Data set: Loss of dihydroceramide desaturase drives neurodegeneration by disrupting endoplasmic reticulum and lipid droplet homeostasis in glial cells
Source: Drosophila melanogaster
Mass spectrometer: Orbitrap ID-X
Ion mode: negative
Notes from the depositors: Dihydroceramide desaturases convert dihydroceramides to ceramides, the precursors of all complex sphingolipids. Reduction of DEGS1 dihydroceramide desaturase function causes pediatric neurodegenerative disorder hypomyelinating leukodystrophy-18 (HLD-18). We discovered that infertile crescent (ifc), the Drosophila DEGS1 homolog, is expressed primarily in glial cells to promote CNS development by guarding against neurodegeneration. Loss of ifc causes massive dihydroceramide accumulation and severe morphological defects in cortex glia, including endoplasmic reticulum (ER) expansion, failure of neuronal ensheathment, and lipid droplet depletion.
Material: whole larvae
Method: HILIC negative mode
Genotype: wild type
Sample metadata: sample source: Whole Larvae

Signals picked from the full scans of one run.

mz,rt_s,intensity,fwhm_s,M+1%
202.086,53,4.0e5,9,-
339.205,53,2.5e5,5,-
202.064,53,2.4e5,4,-
202.066,53,2.4e5,6,-
368.244,53,2.1e5,3,-
173.489,53,3.8e5,3,-
241.181,53,3.2e5,5,-
354.228,53,3.7e7,4,19
340.212,53,7.4e6,5,17
157.123,53,7.4e6,5,9
314.197,53,5.9e6,4,-
356.244,53,2.3e6,4,-
328.213,53,1.8e6,4,14
202.072,53,1.1e6,3,-
343.231,53,8.0e5,5,11
709.467,53,2.8e5,3,-
146.046,53,2.3e5,5,-
185.155,53,2.0e5,4,-
202.089,53,1.9e5,8,-
129.056,54,1.2e6,2,-
156.595,54,2.0e6,3,24
207.175,54,9.2e5,5,18
171.139,54,8.1e5,6,-
177.614,54,2.5e5,5,30
143.108,55,1.4e6,4,-
315.200,55,8.3e5,4,7
128.035,55,3.1e5,9,-
833.522,55,2.5e5,2,-
163.076,55,2.2e5,5,-
215.165,55,2.1e5,3,-
597.305,55,7.4e5,5,28
595.290,55,7.1e5,2,30
326.197,55,4.5e5,4,16
522.285,55,3.7e5,5,27
162.595,55,2.4e5,4,20
129.092,56,3.0e5,6,-
595.291,56,6.4e5,2,-
593.275,56,4.4e5,4,30
187.098,57,7.3e5,5,7
569.274,57,4.9e5,4,25
571.290,57,2.3e5,3,21
93.009,57,2.2e5,9,-
115.077,58,6.5e5,3,5
131.071,58,2.4e5,6,13
714.509,59,5.2e5,6,47
716.523,59,2.0e5,6,-
740.526,59,2.0e5,6,50
115.076,59,6.0e5,5,6
712.494,59,3.5e5,5,44
202.108,59,2.9e5,5,8
688.494,59,2.4e5,6,46
115.040,59,2.8e5,5,8
686.477,60,4.2e5,5,-
255.160,60,1.8e5,4,13
165.041,61,3.8e5,7,-
400.307,61,3.7e5,4,21
202.071,61,2.5e5,5,-
128.035,61,2.0e5,10,-
202.072,62,3.4e5,3,-
283.264,62,1.6e7,5,19
255.233,62,5.5e6,5,16
417.322,62,1.3e6,4,20
205.160,62,1.3e6,5,15
239.060,62,4.6e5,5,5
223.029,62,4.4e5,4,6
389.291,62,2.4e5,5,-
190.055,63,2.6e5,5,9
122.033,64,2.8e5,2,-
121.030,65,4.6e6,3,8
790.526,65,4.3e5,6,-
818.557,65,2.9e5,6,53
121.030,66,4.9e6,4,7
165.041,66,5.7e5,4,4
792.540,66,2.3e5,6,44
816.542,66,1.9e5,7,56
764.509,67,2.0e5,6,43
144.046,67,2.5e6,4,10
188.035,67,2.0e6,3,12
99.009,67,3.3e5,3,4
151.040,68,3.6e6,1,-
99.009,69,2.7e5,3,-
83.025,69,2.0e5,7,-
151.040,70,1.6e7,3,9
93.035,70,3.3e5,3,8
92.027,70,2.5e5,4,8
94.981,70,9.1e5,22,-
478.294,70,7.1e5,4,21
121.030,71,8.5e5,2,1
144.013,71,5.8e5,2,8
476.279,71,2.3e5,4,25
452.278,71,9.0e5,3,20
144.012,72,8.7e5,3,5
450.263,72,6.2e5,3,19
103.040,72,2.0e5,5,-
87.009,72,1.0e6,1,-
94.981,72,8.6e5,2,-
100.023,72,6.2e5,3,4
93.009,72,3.1e5,7,5
122.025,73,1.1e6,3,6
227.140,73,2.4e5,4,11
424.247,73,2.1e5,3,17
87.009,73,3.7e6,2,4
73.029,74,2.4e6,2,3
277.123,74,3.3e5,2,10
89.024,74,3.0e7,1,4
218.103,74,5.3e6,2,9
87.009,74,4.4e6,2,4
128.035,74,4.6e5,2,-
88.040,74,2.0e5,3,5
89.024,74,3.2e7,2,3
194.082,74,1.1e6,9,-
89.024,75,2.5e7,3,5
187.042,75,1.7e6,3,6
186.046,75,3.9e5,3,4
128.035,76,5.2e5,3,5
75.009,78,2.4e5,3,-
89.024,78,4.7e6,2,0
89.024,79,4.2e6,8,-
94.981,79,5.6e5,3,-
94.981,80,5.7e5,3,-
75.009,80,4.0e5,4,-
75.009,83,4.8e5,6,-
94.981,85,6.3e5,6,-
75.009,85,4.7e5,4,0
94.981,86,6.1e5,2,-
94.981,88,6.6e5,4,-
89.024,89,2.1e6,2,3
87.009,89,3.9e5,5,-
75.009,89,3.4e5,5,-
89.024,90,2.2e6,2,3
89.024,91,2.2e6,2,3
94.981,91,7.2e5,4,-
93.009,91,3.1e5,6,-
89.024,92,2.3e6,7,-
87.009,93,1.1e6,4,-
116.929,94,2.8e5,2,-
94.981,95,4.7e5,3,-
144.045,96,3.1e5,4,8
188.035,96,2.2e5,4,9
87.009,96,1.2e6,3,3
87.009,98,1.1e6,3,-
89.024,99,3.1e6,3,3
89.024,101,4.9e6,4,-
87.009,101,5.4e5,2,-
93.009,102,5.7e5,3,-
136.943,102,2.0e5,13,-
194.082,102,1.8e6,8,-
89.024,103,5.5e6,2,-
94.981,104,6.1e5,2,-
116.929,104,5.4e5,11,-
478.295,104,5.4e5,3,19
452.279,105,7.6e5,3,14
93.009,105,6.6e5,4,4
135.945,105,4.6e5,11,-
83.025,105,2.8e5,13,-
89.024,105,1.9e7,2,-
194.082,105,1.5e7,2,11
73.029,105,8.7e5,2,3
450.263,105,4.2e5,3,20
227.140,105,3.4e5,3,9
191.083,105,2.4e5,2,10
89.024,105,3.7e7,2,0
132.012,105,1.0e6,2,4
87.009,105,3.4e5,4,-
192.067,105,2.4e5,3,10
129.019,105,1.9e5,2,-
151.040,106,3.3e5,2,7
89.024,106,5.1e7,3,0
90.028,107,1.9e6,5,-
187.042,108,2.2e6,4,5
218.103,108,3.2e6,4,8
186.046,108,5.6e5,4,-
88.041,108,2.9e5,4,4
89.024,109,3.8e7,2,-
89.024,109,3.8e7,3,-
181.051,109,2.6e5,4,9
89.024,111,8.3e6,2,-
89.024,111,1.2e7,3,-
94.981,112,8.1e5,3,-
128.035,112,5.8e5,2,-
89.024,113,4.7e6,2,-
155.010,113,1.9e5,6,5
94.981,114,8.4e5,4,-
93.009,114,2.7e5,2,-
128.035,115,1.1e6,4,5
89.024,115,3.5e6,3,-
93.009,116,2.8e5,6,-
94.981,116,8.1e5,4,-
128.035,117,1.2e6,3,6
89.024,117,3.3e6,4,-
128.035,119,1.2e6,9,-
89.024,120,2.6e6,2,-
94.981,121,7.7e5,2,-
89.024,122,2.5e6,2,-
111.020,122,3.3e5,6,3
89.024,123,2.4e6,3,3
93.009,123,2.7e5,3,-
94.981,125,7.9e5,7,-
89.024,126,2.1e6,4,-
94.981,126,7.8e5,2,-
